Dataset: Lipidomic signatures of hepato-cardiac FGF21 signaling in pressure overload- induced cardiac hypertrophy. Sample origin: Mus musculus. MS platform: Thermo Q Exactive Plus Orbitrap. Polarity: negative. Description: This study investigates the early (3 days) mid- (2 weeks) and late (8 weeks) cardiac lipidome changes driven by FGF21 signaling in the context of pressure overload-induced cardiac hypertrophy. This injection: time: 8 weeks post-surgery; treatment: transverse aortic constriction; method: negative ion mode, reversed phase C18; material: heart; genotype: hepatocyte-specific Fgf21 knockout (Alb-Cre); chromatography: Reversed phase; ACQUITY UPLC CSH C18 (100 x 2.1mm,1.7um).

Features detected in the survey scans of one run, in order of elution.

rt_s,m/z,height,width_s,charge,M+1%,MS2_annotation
891,326.1883,4.8e5,84,-,-,
894,160.8915,4.4e5,10,-,-,
895,243.8993,6.8e5,5,-,-,
897,1471.9658,5.5e5,5,1,93,
899,1421.9511,6.9e5,5,1,85,
901,745.6113,6.4e5,8,1,50,
901,1447.9661,2.1e7,6,1,89,
901,723.4798,1.3e6,4,2,87,
906,1473.9818,1.3e6,6,1,89,
906,1497.9813,6.2e5,7,1,76,
914,243.8993,1.6e6,5,-,-,
914,245.8947,5.9e5,5,-,-,
917,1449.9818,4.3e6,6,1,87,
920,325.1850,2.8e6,18,-,-,
920,1475.9975,7.3e5,8,1,85,
931,160.8916,5.1e5,72,-,-,
935,1451.9971,5.9e5,7,1,90,
947,325.1849,2.5e6,13,-,-,
960,243.8994,1.1e7,14,-,-,
960,245.8947,4.2e6,14,-,-,
960,244.8971,2.9e6,14,1,7,
960,180.8585,1.3e6,20,-,-,
960,198.9035,1.2e6,10,-,-,
960,217.8777,1.0e6,8,-,-,
960,178.8578,9.6e5,15,-,-,
960,177.8590,8.4e5,20,-,-,
960,171.8843,6.9e5,8,-,-,
960,190.8584,6.2e5,8,-,-,
960,216.8798,6.1e5,10,-,-,
960,247.8922,6.0e5,8,-,-,
960,200.8581,5.5e5,57,-,-,
960,192.8554,4.8e5,6,-,-,
962,172.0969,9.6e5,238,-,-,
962,209.8492,5.0e5,13,-,-,
980,197.8072,1.2e6,165,-,-,
980,195.8101,9.7e5,20,-,-,
980,174.8599,9.5e5,12,-,-,
980,212.8488,8.5e5,16,-,-,
980,190.8584,7.8e5,6,-,-,
980,182.8606,6.8e5,9,-,-,
980,179.8591,6.5e5,9,-,-,
980,199.8042,6.2e5,18,-,-,
980,210.8480,5.9e5,14,-,-,
980,192.8555,5.7e5,6,-,-,
980,207.8778,5.3e5,8,-,-,
980,182.8557,5.3e5,9,-,-,
980,206.8501,5.2e5,11,-,-,
980,176.8585,5.0e5,9,-,-,
980,197.8514,4.6e5,7,-,-,
980,170.8322,4.3e5,9,-,-,
980,219.8748,4.1e5,5,-,-,
987,745.6115,6.3e5,7,1,43,
987,729.6164,4.5e5,6,1,51,
988,265.1482,4.4e5,133,-,-,
1011,325.1850,3.3e6,64,-,-,
1026,325.1850,3.7e6,25,-,-,
1113,265.1483,6.0e5,98,-,-,
1118,762.6014,7.5e5,85,-,-,
1127,265.1483,7.7e5,22,1,14,
1130,325.1850,5.8e6,99,1,20,C18H29O3S-
1130,311.1642,7.4e5,74,-,-,
1130,311.1693,4.3e6,137,1,19,C17H27O3S-
1130,339.2005,3.2e6,98,1,19,
1130,297.1534,2.2e6,138,-,-,C16H25O3S-
1137,158.0811,1.1e6,243,1,8,
1139,231.9315,6.0e5,5,-,-,
1139,187.9410,4.3e5,5,-,-,
1145,201.9401,7.7e5,17,-,-,
1146,204.9396,1.2e6,17,1,4,
1146,202.9389,7.8e5,17,-,-,
1146,198.9410,7.0e5,17,1,4,
1146,203.9403,4.6e5,12,-,-,
1146,206.9417,4.6e5,17,-,-,
1151,158.8849,4.5e5,17,-,-,
1151,155.8858,4.2e5,36,-,-,
1152,189.8880,4.5e5,22,-,-,
1172,186.8871,4.1e5,32,-,-,
